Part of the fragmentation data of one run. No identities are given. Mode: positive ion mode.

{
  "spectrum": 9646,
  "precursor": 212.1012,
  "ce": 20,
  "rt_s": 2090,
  "masses": [212.1021],
  "heights": [100]
}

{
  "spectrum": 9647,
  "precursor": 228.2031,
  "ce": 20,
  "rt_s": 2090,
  "masses": [69.0730, 95.0901, 109.1054],
  "heights": [52, 100, 44]
}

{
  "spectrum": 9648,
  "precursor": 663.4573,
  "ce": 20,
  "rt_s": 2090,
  "masses": [663.4675],
  "heights": [100]
}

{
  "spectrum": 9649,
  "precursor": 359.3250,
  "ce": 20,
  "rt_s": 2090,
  "masses": [163.0813],
  "heights": [100]
}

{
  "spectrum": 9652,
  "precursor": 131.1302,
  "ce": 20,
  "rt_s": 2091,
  "masses": [86.1004],
  "heights": [100]
}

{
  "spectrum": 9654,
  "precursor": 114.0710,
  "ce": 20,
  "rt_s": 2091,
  "masses": [70.0684, 114.0709],
  "heights": [68, 100]
}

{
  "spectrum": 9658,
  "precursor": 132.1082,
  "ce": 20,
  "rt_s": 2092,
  "masses": [86.1004, 89.0753],
  "heights": [100, 22]
}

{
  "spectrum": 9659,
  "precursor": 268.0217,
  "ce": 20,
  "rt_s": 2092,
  "masses": [98.9889, 223.9834, 241.9948, 250.9946, 251.9887],
  "heights": [11, 67, 39, 100, 25]
}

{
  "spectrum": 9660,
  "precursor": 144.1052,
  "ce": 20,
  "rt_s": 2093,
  "masses": [86.0646],
  "heights": [100]
}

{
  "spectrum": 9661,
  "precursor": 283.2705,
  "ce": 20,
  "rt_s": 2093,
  "masses": [73.0318],
  "heights": [100]
}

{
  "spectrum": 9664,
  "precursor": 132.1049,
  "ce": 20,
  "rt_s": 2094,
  "masses": [86.1003, 89.0751],
  "heights": [100, 35]
}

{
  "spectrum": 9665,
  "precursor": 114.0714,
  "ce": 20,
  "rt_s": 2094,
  "masses": [70.0690, 114.0701],
  "heights": [68, 100]
}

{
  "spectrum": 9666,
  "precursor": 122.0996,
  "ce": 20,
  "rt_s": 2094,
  "masses": [122.1013],
  "heights": [100]
}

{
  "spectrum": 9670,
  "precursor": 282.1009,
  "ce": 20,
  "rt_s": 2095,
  "masses": [73.0317],
  "heights": [100]
}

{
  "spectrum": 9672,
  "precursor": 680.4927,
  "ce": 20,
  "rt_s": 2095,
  "masses": [607.4025, 608.4077, 663.4649, 664.4705, 665.4761],
  "heights": [21, 8, 100, 43, 12]
}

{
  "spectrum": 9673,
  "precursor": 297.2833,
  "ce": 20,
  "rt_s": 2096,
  "masses": [87.0481],
  "heights": [100]
}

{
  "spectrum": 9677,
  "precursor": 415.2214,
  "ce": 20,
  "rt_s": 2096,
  "masses": [119.0907],
  "heights": [100]
}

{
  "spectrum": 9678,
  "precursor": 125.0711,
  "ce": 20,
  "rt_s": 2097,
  "masses": [84.0483],
  "heights": [100]
}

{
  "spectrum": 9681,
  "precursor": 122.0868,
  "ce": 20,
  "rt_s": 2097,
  "masses": [80.0531],
  "heights": [100]
}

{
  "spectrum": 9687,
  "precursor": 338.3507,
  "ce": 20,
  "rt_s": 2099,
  "masses": [90.0594, 338.3488],
  "heights": [96, 100]
}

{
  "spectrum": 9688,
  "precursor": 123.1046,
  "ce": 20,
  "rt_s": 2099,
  "masses": [122.1011],
  "heights": [100]
}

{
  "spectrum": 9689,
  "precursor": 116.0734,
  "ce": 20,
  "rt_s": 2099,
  "masses": [70.0688, 72.0845],
  "heights": [56, 100]
}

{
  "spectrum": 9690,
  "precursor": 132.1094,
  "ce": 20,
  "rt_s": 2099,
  "masses": [69.0730, 86.1006],
  "heights": [31, 100]
}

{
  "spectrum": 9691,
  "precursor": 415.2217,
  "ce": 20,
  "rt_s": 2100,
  "masses": [119.0904],
  "heights": [100]
}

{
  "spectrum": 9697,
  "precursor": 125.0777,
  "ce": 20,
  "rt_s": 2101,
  "masses": [84.0488, 125.0750],
  "heights": [49, 100]
}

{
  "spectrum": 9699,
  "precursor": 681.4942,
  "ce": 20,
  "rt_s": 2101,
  "masses": [607.3999, 663.4636, 664.4698, 665.4817],
  "heights": [20, 100, 59, 14]
}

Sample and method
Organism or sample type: Homo sapiens
Acquired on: Bruker Impact II QqTOF
Sample: material: serum; clinical group: compensated NAFLD-related cirrhosis; method: HILIC; SeQuant ZIC-pHILIC Column; Bruker Impact II QqTOF; chromatography: HILIC; SeQuant ZIC-pHILIC Column
Dataset: Cirrhosis-related metabolomics study
Repository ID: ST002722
